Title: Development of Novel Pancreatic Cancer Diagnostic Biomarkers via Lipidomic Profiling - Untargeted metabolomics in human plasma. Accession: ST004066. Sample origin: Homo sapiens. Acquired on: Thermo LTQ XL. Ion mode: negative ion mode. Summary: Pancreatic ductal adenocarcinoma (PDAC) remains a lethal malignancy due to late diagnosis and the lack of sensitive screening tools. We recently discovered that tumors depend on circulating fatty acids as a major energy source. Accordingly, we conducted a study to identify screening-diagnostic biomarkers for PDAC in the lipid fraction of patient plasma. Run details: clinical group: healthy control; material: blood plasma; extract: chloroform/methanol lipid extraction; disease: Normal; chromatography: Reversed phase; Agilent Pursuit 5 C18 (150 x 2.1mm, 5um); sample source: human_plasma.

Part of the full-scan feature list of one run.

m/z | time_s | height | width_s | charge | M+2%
100.933 | 325 | 7.1e4 | 18 | - | -
885.544 | 326 | 3.8e5 | 8 | 1 | 15
115.319 | 326 | 4.3e4 | 3 | - | -
130.944 | 327 | 9.0e4 | 18 | - | -
861.546 | 328 | 1.6e5 | 8 | 1 | -
218.971 | 329 | 3.2e4 | 3 | - | -
157.011 | 332 | 4.2e4 | 29 | - | -
605.403 | 332 | 3.1e4 | 3 | - | -
129.975 | 332 | 2.6e4 | 4 | - | -
327.263 | 333 | 1.4e5 | 4 | - | -
887.560 | 338 | 3.2e4 | 9 | - | -
170.944 | 343 | 2.3e4 | 26 | - | -
158.975 | 347 | 1.9e4 | 5 | - | -
129.975 | 350 | 2.3e4 | 22 | - | -
863.559 | 351 | 2.3e4 | 6 | - | -
248.959 | 352 | 2.7e5 | 29 | - | -
180.972 | 352 | 2.0e5 | 32 | - | -
316.946 | 352 | 1.5e5 | 27 | - | -
238.931 | 352 | 5.1e4 | 28 | - | -
306.918 | 352 | 4.0e4 | 26 | - | -
240.928 | 354 | 1.7e4 | 9 | - | -
102.957 | 355 | 6.6e4 | 32 | - | -
452.921 | 356 | 2.2e4 | 20 | - | -
384.933 | 357 | 5.6e4 | 25 | - | -
729.612 | 359 | 2.3e4 | 6 | - | -
709.501 | 364 | 1.4e4 | 3 | - | -
719.530 | 365 | 1.5e5 | 7 | 1 | 10
787.517 | 365 | 2.3e4 | 6 | - | -
653.580 | 367 | 2.1e4 | 6 | - | -
110.984 | 371 | 1.2e4 | 6 | - | -
745.546 | 371 | 1.1e5 | 8 | 1 | 10
813.534 | 372 | 1.9e4 | 8 | - | -
91.004 | 374 | 2.2e4 | 22 | - | -
118.992 | 374 | 1.9e4 | 92 | - | -
306.918 | 378 | 1.6e4 | 9 | - | -
104.954 | 378 | 1.2e4 | 7 | - | -
170.944 | 378 | 1.2e4 | 7 | - | -
384.933 | 379 | 2.7e4 | 16 | - | -
733.547 | 385 | 6.7e4 | 7 | 1 | -
774.524 | 387 | 1.8e4 | 7 | - | -
800.540 | 390 | 2.2e4 | 7 | - | -
110.984 | 394 | 2.4e4 | 13 | - | -
128.974 | 394 | 2.0e4 | 14 | - | -
824.539 | 394 | 9.8e4 | 9 | 1 | -
154.974 | 398 | 7.8e4 | 16 | - | -
218.971 | 399 | 1.9e4 | 39 | - | -
248.959 | 400 | 2.5e4 | 6 | - | -
826.554 | 401 | 2.5e4 | 7 | - | -
800.539 | 401 | 1.6e4 | 7 | - | -
850.555 | 401 | 1.1e4 | 3 | - | -
115.305 | 403 | 8.6e3 | 15 | - | -
815.548 | 404 | 1.1e4 | 7 | - | -
179.055 | 405 | 6.5e3 | 10 | - | -
737.533 | 405 | 1.1e4 | 6 | - | -
747.561 | 406 | 2.1e5 | 9 | 1 | 10
115.293 | 411 | 7.0e3 | 4 | - | -
145.918 | 411 | 6.1e3 | 6 | - | -
128.974 | 415 | 6.4e4 | 6 | - | -
102.975 | 415 | 4.4e4 | 4 | - | -
250.144 | 415 | 2.4e4 | 32 | - | -
762.503 | 415 | 1.6e4 | 6 | - | -
850.556 | 415 | 7.1e4 | 9 | 1 | 13
773.576 | 417 | 1.1e4 | 5 | - | -
776.540 | 418 | 2.0e4 | 7 | 1 | -
218.971 | 418 | 8.8e3 | 10 | - | -
582.507 | 422 | 1.6e4 | 6 | - | -
826.555 | 423 | 7.1e4 | 7 | 1 | 15
852.571 | 427 | 6.0e3 | 4 | - | -
102.975 | 430 | 3.4e4 | 9 | - | -
115.294 | 432 | 5.9e3 | 5 | - | -
802.555 | 433 | 1.0e5 | 15 | 1 | 12
158.978 | 439 | 8.4e3 | 6 | - | -
139.007 | 439 | 7.6e3 | 8 | - | -
828.571 | 440 | 4.2e4 | 20 | 1 | -
248.959 | 442 | 9.1e3 | 4 | - | -
852.571 | 444 | 2.6e4 | 9 | 1 | -
218.971 | 445 | 2.0e4 | 11 | - | -
172.966 | 445 | 1.4e4 | 8 | - | -
102.975 | 446 | 1.4e4 | 4 | - | -
469.322 | 447 | 4.1e4 | 9 | - | -
764.519 | 447 | 2.2e4 | 3 | - | -
722.509 | 448 | 5.1e4 | 6 | - | -
112.985 | 451 | 2.3e6 | 4 | - | -
112.985 | 453 | 3.3e6 | 4 | 1 | 1
140.994 | 453 | 1.2e5 | 11 | - | -
495.322 | 453 | 6.9e4 | 11 | - | -
748.524 | 453 | 6.0e4 | 8 | 1 | -
129.975 | 453 | 3.8e4 | 7 | - | -
343.993 | 453 | 2.1e4 | 15 | - | -
180.972 | 455 | 1.3e5 | 9 | - | -
102.957 | 455 | 2.7e4 | 8 | - | -
139.007 | 455 | 2.2e4 | 8 | - | -
248.959 | 455 | 8.5e4 | 7 | - | -
157.011 | 455 | 5.4e4 | 9 | - | -
110.984 | 455 | 5.2e4 | 17 | - | -
581.523 | 455 | 4.4e4 | 6 | - | -
698.510 | 455 | 2.6e4 | 4 | - | -
130.944 | 455 | 2.2e4 | 9 | - | -
218.971 | 456 | 1.9e4 | 12 | - | -
786.561 | 459 | 2.2e4 | 6 | - | -
